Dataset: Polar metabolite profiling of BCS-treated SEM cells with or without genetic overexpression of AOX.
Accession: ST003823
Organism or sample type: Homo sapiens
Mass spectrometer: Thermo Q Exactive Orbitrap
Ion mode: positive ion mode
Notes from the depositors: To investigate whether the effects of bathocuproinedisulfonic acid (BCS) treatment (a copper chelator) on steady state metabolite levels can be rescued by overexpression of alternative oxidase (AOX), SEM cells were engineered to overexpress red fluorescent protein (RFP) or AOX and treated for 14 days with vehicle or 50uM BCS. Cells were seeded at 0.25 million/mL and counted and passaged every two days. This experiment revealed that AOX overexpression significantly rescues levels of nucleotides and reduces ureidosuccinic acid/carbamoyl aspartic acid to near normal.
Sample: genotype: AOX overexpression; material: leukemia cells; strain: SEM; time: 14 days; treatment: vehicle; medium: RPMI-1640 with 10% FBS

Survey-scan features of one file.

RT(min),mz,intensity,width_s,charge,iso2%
9.05,399.031,1.7e5,25,-,-
9.05,126.026,1.7e5,16,-,-
9.05,305.057,1.5e5,15,-,-
9.05,412.087,1.4e5,16,-,-
9.05,476.068,1.2e5,12,-,-
9.05,176.055,1.1e5,13,-,-
9.05,324.021,1.1e5,9,-,-
9.08,367.003,4.5e5,12,-,-
9.08,430.062,3.8e5,21,1,-
9.08,351.054,3.0e5,12,-,-
9.08,414.004,2.8e5,19,-,-
9.08,374.128,2.6e5,9,-,-
9.08,389.010,2.4e5,13,-,-
9.08,500.054,2.3e5,13,-,-
9.08,218.065,2.0e5,12,-,-
9.08,96.016,2.0e5,15,-,-
9.08,393.080,1.9e5,18,-,-
9.08,218.995,1.4e5,18,-,-
9.08,391.045,1.4e5,24,-,-
9.08,367.147,1.2e5,9,-,-
9.08,516.031,1.2e5,22,-,-
9.08,168.011,1.1e5,13,-,-
9.08,154.049,9.6e4,12,-,-
9.08,207.047,8.5e4,19,-,-
9.10,85.028,5.2e5,10,-,-
9.10,385.041,2.8e5,7,-,-
9.10,375.051,2.8e5,28,-,-
9.10,248.034,2.7e5,7,-,-
9.10,633.063,2.3e5,7,-,-
9.10,182.057,2.0e5,12,-,-
9.10,171.054,1.7e5,7,-,-
9.10,562.098,1.2e5,12,-,-
9.10,100.075,1.2e5,25,-,-
9.10,129.020,1.1e5,10,-,-
9.13,147.067,4.1e5,16,-,-
9.13,258.519,2.3e5,12,-,-
9.13,377.026,1.8e5,19,-,-
9.13,566.057,1.6e5,15,-,-
9.13,508.038,1.1e5,10,-,-
9.13,370.095,1.1e5,10,-,-
9.13,575.027,1.0e5,10,-,-
9.15,220.081,1.7e5,15,-,-
9.15,342.538,1.1e5,10,-,-
9.15,364.555,9.0e4,19,-,-
9.15,141.091,6.5e4,13,-,-
9.18,567.048,4.1e5,31,-,-
9.18,75.031,1.4e5,13,-,-
9.18,232.081,1.4e5,16,-,-
9.18,117.091,1.3e5,22,-,-
9.18,418.959,1.3e5,19,-,-
9.18,155.106,1.3e5,28,-,-
9.18,288.021,9.1e4,16,-,-
9.18,279.092,8.8e4,15,-,-
9.18,152.016,8.8e4,27,-,-
9.20,435.017,4.5e5,31,-,-
9.20,74.023,3.3e5,9,-,-
9.20,85.052,3.2e5,9,-,-
9.20,368.047,2.7e5,13,-,-
9.20,588.083,1.5e5,19,-,-
9.20,173.091,1.4e5,18,-,-
9.20,278.000,1.2e5,19,-,-
9.20,363.170,1.2e5,27,-,-
9.20,172.096,1.1e5,24,-,-
9.20,79.020,7.5e4,7,-,-
9.23,372.042,4.4e5,21,2,-
9.23,364.054,4.0e5,15,-,-
9.23,73.789,3.6e5,10,-,-
9.23,80.049,2.2e5,9,-,-
9.23,542.067,2.1e5,9,-,-
9.23,507.124,1.9e5,12,-,-
9.23,276.039,1.7e5,19,-,-
9.23,89.059,1.6e5,61,-,-
9.23,244.165,1.6e5,40,-,-
9.23,169.085,1.0e5,61,-,-
9.23,118.122,9.6e4,67,-,-
9.23,73.901,8.9e4,9,-,-
9.25,130.088,4.5e5,13,-,-
9.25,83.060,2.7e5,46,-,-
9.25,216.062,2.3e5,10,-,-
9.25,190.118,2.1e5,15,-,-
9.25,112.039,1.9e5,13,-,-
9.25,178.122,1.7e5,13,-,-
9.25,149.117,1.4e5,16,-,-
9.25,417.067,1.2e5,22,-,-
9.25,200.037,1.1e5,25,-,-
9.25,111.055,1.0e5,42,-,-
9.25,554.111,1.0e5,22,-,-
9.25,73.065,9.8e4,31,-,-
9.25,419.108,9.3e4,13,-,-
9.25,552.099,7.7e4,15,-,-
9.27,158.153,3.8e5,22,-,-
9.27,483.107,2.2e5,9,-,-
9.27,133.020,2.1e5,9,-,-
9.27,200.068,1.5e5,15,-,-
9.27,133.051,1.5e5,9,-,-
9.27,280.161,1.2e5,16,-,-
9.27,73.028,1.0e5,19,-,-
9.27,73.788,1.0e5,13,-,-
9.27,115.050,9.3e4,12,-,-
9.27,376.537,8.9e4,7,-,-
